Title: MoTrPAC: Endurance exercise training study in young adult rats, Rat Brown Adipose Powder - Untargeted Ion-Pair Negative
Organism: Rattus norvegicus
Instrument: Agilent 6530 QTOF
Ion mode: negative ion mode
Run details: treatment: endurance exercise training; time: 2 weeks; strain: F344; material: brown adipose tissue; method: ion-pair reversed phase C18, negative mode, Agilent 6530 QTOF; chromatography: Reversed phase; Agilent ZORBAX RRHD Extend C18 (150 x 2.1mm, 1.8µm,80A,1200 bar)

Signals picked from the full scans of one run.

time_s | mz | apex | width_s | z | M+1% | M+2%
11 | 572.939 | 2.6e3 | 33 | - | - | -
14 | 396.977 | 2.8e3 | 12 | - | - | -
15 | 362.292 | 2.8e3 | 7 | - | - | -
22 | 119.036 | 5.2e3 | 6 | - | - | -
22 | 103.041 | 2.9e3 | 6 | - | - | -
23 | 410.942 | 2.8e3 | 12 | - | - | -
30 | 574.952 | 3.8e3 | 43 | - | - | -
31 | 638.961 | 2.7e3 | 16 | - | - | -
35 | 545.010 | 2.7e3 | 9 | - | - | -
35 | 358.963 | 2.6e3 | 24 | - | - | -
35 | 562.983 | 2.6e3 | 35 | - | - | -
37 | 492.948 | 3.8e3 | 23 | - | - | -
37 | 574.948 | 3.6e3 | 6 | - | - | -
39 | 552.887 | 3.0e3 | 31 | - | - | -
41 | 376.924 | 2.4e3 | 37 | - | - | -
44 | 452.916 | 3.4e3 | 52 | - | - | -
47 | 545.001 | 2.4e3 | 23 | - | - | -
49 | 610.907 | 2.5e3 | 26 | - | - | -
49 | 442.968 | 2.4e3 | 26 | - | - | -
53 | 536.918 | 3.0e3 | 51 | - | - | -
54 | 258.991 | 2.8e3 | 27 | - | - | -
59 | 116.929 | 1.2e4 | 19 | - | - | -
59 | 158.939 | 4.7e3 | 26 | - | - | -
61 | 640.969 | 7.4e3 | 9 | - | - | -
61 | 946.984 | 6.2e3 | 6 | - | - | -
63 | 733.040 | 5.5e3 | 9 | - | - | -
63 | 913.032 | 5.3e3 | 6 | - | - | -
63 | 984.982 | 4.1e3 | 6 | - | - | -
63 | 722.984 | 3.7e3 | 6 | - | - | -
63 | 1028.989 | 3.6e3 | 8 | - | - | -
64 | 928.012 | 1.3e4 | 6 | - | - | -
64 | 660.991 | 1.2e4 | 8 | - | - | -
64 | 674.967 | 1.2e4 | 5 | - | - | -
64 | 487.026 | 1.2e4 | 5 | - | - | -
64 | 742.998 | 1.2e4 | 7 | 1 | 34 | -
64 | 830.028 | 1.0e4 | 8 | - | - | -
64 | 825.004 | 1.0e4 | 7 | - | - | -
64 | 758.972 | 1.0e4 | 5 | - | - | -
64 | 1100.971 | 9.6e3 | 5 | - | - | -
64 | 1011.013 | 8.5e3 | 6 | - | - | -
64 | 659.994 | 8.2e3 | 4 | - | - | -
64 | 980.057 | 7.8e3 | 5 | - | - | -
64 | 856.953 | 7.5e3 | 5 | - | - | -
64 | 676.965 | 6.6e3 | 8 | - | - | -
64 | 592.960 | 5.7e3 | 7 | - | - | -
64 | 383.024 | 5.5e3 | 7 | - | - | -
64 | 849.002 | 3.2e3 | 5 | - | - | -
64 | 1022.976 | 3.2e3 | 4 | - | - | -
65 | 854.954 | 1.1e4 | 5 | - | - | -
65 | 1034.946 | 8.4e3 | 5 | - | - | -
65 | 772.948 | 8.1e3 | 5 | - | - | -
65 | 1116.954 | 7.6e3 | 7 | - | - | -
65 | 952.939 | 6.9e3 | 6 | - | - | -
65 | 954.938 | 5.7e3 | 4 | - | - | -
65 | 1118.949 | 5.6e3 | 4 | - | - | -
65 | 870.930 | 4.9e3 | 4 | - | - | -
65 | 774.947 | 4.3e3 | 4 | - | - | -
65 | 1037.941 | 3.3e3 | 11 | - | - | -
66 | 945.982 | 7.2e3 | 5 | - | - | -
66 | 1130.957 | 5.7e3 | 9 | 1 | 110 | 104
66 | 1195.939 | 4.8e3 | 6 | - | - | -
66 | 1050.939 | 4.4e3 | 8 | - | - | -
66 | 849.079 | 3.3e3 | 4 | - | - | -
67 | 781.969 | 1.3e4 | 7 | - | - | -
67 | 699.963 | 1.2e4 | 5 | - | - | -
67 | 601.981 | 1.1e4 | 8 | - | - | -
67 | 337.989 | 1.0e4 | 5 | - | - | -
67 | 452.939 | 9.1e3 | 5 | - | - | -
67 | 1108.990 | 8.8e3 | 5 | - | - | -
67 | 617.956 | 8.6e3 | 5 | - | - | -
67 | 909.903 | 8.5e3 | 5 | - | - | -
67 | 1196.925 | 8.0e3 | 7 | - | - | -
67 | 1179.950 | 7.6e3 | 6 | 1 | 93 | 53
67 | 765.992 | 7.6e3 | 9 | - | - | -
67 | 1008.934 | 7.4e3 | 5 | - | - | -
67 | 1157.919 | 7.4e3 | 6 | - | - | -
67 | 1098.942 | 7.3e3 | 5 | - | - | -
67 | 1016.932 | 6.6e3 | 7 | - | - | -
67 | 227.110 | 6.3e3 | 7 | - | - | -
67 | 864.973 | 5.9e3 | 10 | - | - | -
67 | 1081.960 | 5.8e3 | 4 | - | - | -
67 | 240.008 | 5.1e3 | 7 | - | - | -
67 | 1125.969 | 4.8e3 | 7 | - | - | -
67 | 634.926 | 4.6e3 | 6 | - | - | -
67 | 421.993 | 4.6e3 | 10 | - | - | -
67 | 1090.455 | 4.4e3 | 4 | - | - | -
67 | 1107.432 | 4.4e3 | 4 | - | - | -
67 | 767.072 | 4.2e3 | 4 | - | - | -
67 | 1172.456 | 3.8e3 | 6 | - | - | -
67 | 701.041 | 3.7e3 | 6 | - | - | -
67 | 1099.440 | 3.6e3 | 6 | - | - | -
67 | 968.928 | 2.8e3 | 4 | - | - | -
68 | 975.042 | 1.1e4 | 5 | - | - | -
68 | 893.036 | 1.1e4 | 5 | - | - | -
68 | 1187.930 | 7.4e3 | 7 | - | - | -
68 | 1073.020 | 7.3e3 | 5 | - | - | -
68 | 1089.945 | 7.3e3 | 6 | - | - | -
68 | 991.018 | 6.3e3 | 6 | - | - | -
68 | 811.033 | 6.1e3 | 5 | - | - | -
68 | 961.068 | 4.8e3 | 6 | - | - | -
68 | 1088.996 | 4.5e3 | 10 | - | - | -
68 | 631.051 | 4.3e3 | 4 | - | - | -
68 | 865.049 | 4.2e3 | 6 | - | - | -
68 | 1171.002 | 4.1e3 | 7 | - | - | -
69 | 959.065 | 1.3e4 | 5 | - | - | -
69 | 1041.069 | 9.9e3 | 5 | - | - | -
69 | 1123.074 | 6.9e3 | 5 | - | - | -
69 | 699.071 | 5.9e3 | 4 | - | - | -
69 | 780.082 | 4.5e3 | 4 | - | - | -
69 | 885.027 | 3.6e3 | 5 | - | - | -
72 | 234.974 | 6.4e3 | 3 | - | - | -
74 | 325.124 | 1.3e4 | 4 | - | - | -
74 | 74.025 | 5.2e3 | 4 | - | - | -
74 | 375.153 | 5.2e3 | 3 | - | - | -
74 | 127.051 | 5.1e3 | 4 | - | - | -
74 | 268.104 | 4.7e3 | 3 | - | - | -
74 | 161.046 | 3.8e3 | 3 | - | - | -
75 | 402.165 | 1.0e4 | 4 | - | - | -
75 | 271.003 | 1.0e4 | 3 | - | - | -
75 | 286.978 | 5.8e3 | 3 | - | - | -
75 | 345.144 | 2.6e3 | 4 | - | - | -
76 | 714.106 | 8.5e3 | 4 | - | - | -
76 | 339.063 | 6.1e3 | 7 | - | - | -
76 | 771.061 | 4.6e3 | 4 | - | - | -
76 | 459.139 | 3.8e3 | 4 | - | - | -
76 | 521.032 | 3.4e3 | 5 | - | - | -
76 | 971.207 | 3.4e3 | 4 | - | - | -
76 | 896.077 | 3.2e3 | 4 | - | - | -
76 | 787.034 | 3.1e3 | 3 | - | - | -
76 | 846.192 | 2.8e3 | 4 | - | - | -
77 | 1089.150 | 1.1e4 | 4 | - | - | -
77 | 628.061 | 4.8e3 | 4 | - | - | -
77 | 1091.149 | 4.1e3 | 4 | - | - | -
77 | 503.046 | 3.9e3 | 5 | - | - | -
77 | 618.127 | 3.2e3 | 4 | - | - | -
78 | 299.103 | 6.4e3 | 5 | - | - | -
78 | 111.947 | 5.0e3 | 9 | - | - | -
78 | 998.241 | 4.6e3 | 4 | - | - | -
78 | 81.954 | 3.4e3 | 7 | - | - | -
78 | 394.103 | 3.1e3 | 5 | - | - | -
79 | 872.214 | 1.0e4 | 4 | - | - | -
79 | 304.071 | 6.4e3 | 8 | - | - | -
79 | 1140.260 | 4.6e3 | 4 | - | - | -
79 | 491.117 | 4.1e3 | 4 | - | - | -
79 | 89.025 | 3.7e3 | 14 | - | - | -
80 | 466.123 | 1.3e4 | 5 | 1 | 18 | 16
80 | 768.259 | 8.2e3 | 4 | - | - | -
80 | 643.247 | 7.5e3 | 4 | - | - | -
80 | 899.319 | 7.1e3 | 3 | - | - | -
80 | 286.060 | 4.3e3 | 10 | - | - | -
80 | 774.304 | 4.1e3 | 5 | - | - | -
80 | 298.114 | 3.7e3 | 6 | - | - | -
80 | 416.058 | 3.5e3 | 4 | - | - | -
80 | 669.207 | 2.4e3 | 6 | - | - | -
81 | 387.164 | 1.2e4 | 5 | - | - | -
81 | 118.051 | 8.7e3 | 7 | - | - | -
81 | 517.215 | 8.6e3 | 4 | - | - | -
81 | 334.081 | 6.5e3 | 4 | - | - | -
81 | 261.132 | 6.0e3 | 4 | - | - | -
81 | 291.044 | 6.0e3 | 4 | - | - | -
81 | 255.077 | 5.6e3 | 4 | - | - | -
81 | 174.088 | 5.5e3 | 5 | - | - | -
81 | 166.029 | 4.5e3 | 5 | - | - | -
81 | 131.082 | 4.0e3 | 6 | - | - | -
81 | 422.113 | 3.1e3 | 4 | - | - | -
82 | 327.124 | 1.0e4 | 4 | - | - | -
82 | 333.178 | 7.8e3 | 4 | - | - | -
82 | 396.120 | 7.5e3 | 4 | - | - | -
82 | 277.059 | 5.2e3 | 4 | - | - | -
82 | 189.088 | 4.9e3 | 5 | - | - | -
82 | 1045.010 | 4.6e3 | 5 | - | - | -
82 | 119.036 | 3.4e3 | 8 | - | - | -
82 | 472.179 | 2.8e3 | 4 | - | - | -
83 | 582.184 | 1.1e4 | 3 | - | - | -
83 | 283.114 | 6.9e3 | 4 | - | - | -
83 | 114.057 | 6.1e3 | 5 | - | - | -
84 | 411.148 | 1.3e4 | 4 | - | - | -
84 | 173.094 | 1.1e4 | 5 | - | - | -
84 | 59.014 | 1.1e4 | 12 | - | - | -
84 | 98.008 | 8.9e3 | 4 | - | - | -
84 | 313.128 | 8.5e3 | 3 | - | - | -
84 | 542.217 | 8.2e3 | 3 | - | - | -
84 | 536.163 | 5.0e3 | 3 | - | - | -
84 | 271.106 | 3.2e3 | 7 | - | - | -
85 | 307.074 | 7.3e3 | 6 | - | - | -
85 | 280.140 | 5.1e3 | 5 | - | - | -
85 | 269.123 | 3.5e3 | 5 | - | - | -
85 | 245.078 | 2.8e3 | 5 | - | - | -
85 | 368.155 | 2.7e3 | 7 | - | - | -
86 | 168.043 | 1.3e4 | 16 | - | - | -
86 | 464.097 | 1.2e4 | 6 | - | - | -
86 | 211.002 | 5.3e3 | 6 | - | - | -
86 | 506.143 | 5.2e3 | 5 | - | - | -
86 | 693.185 | 4.9e3 | 4 | - | - | -
86 | 383.098 | 4.5e3 | 4 | - | - | -
86 | 103.041 | 4.3e3 | 4 | - | - | -
86 | 352.021 | 3.3e3 | 6 | - | - | -
86 | 689.210 | 3.1e3 | 4 | - | - | -
86 | 876.250 | 3.1e3 | 4 | - | - | -
86 | 346.055 | 3.0e3 | 17 | - | - | -
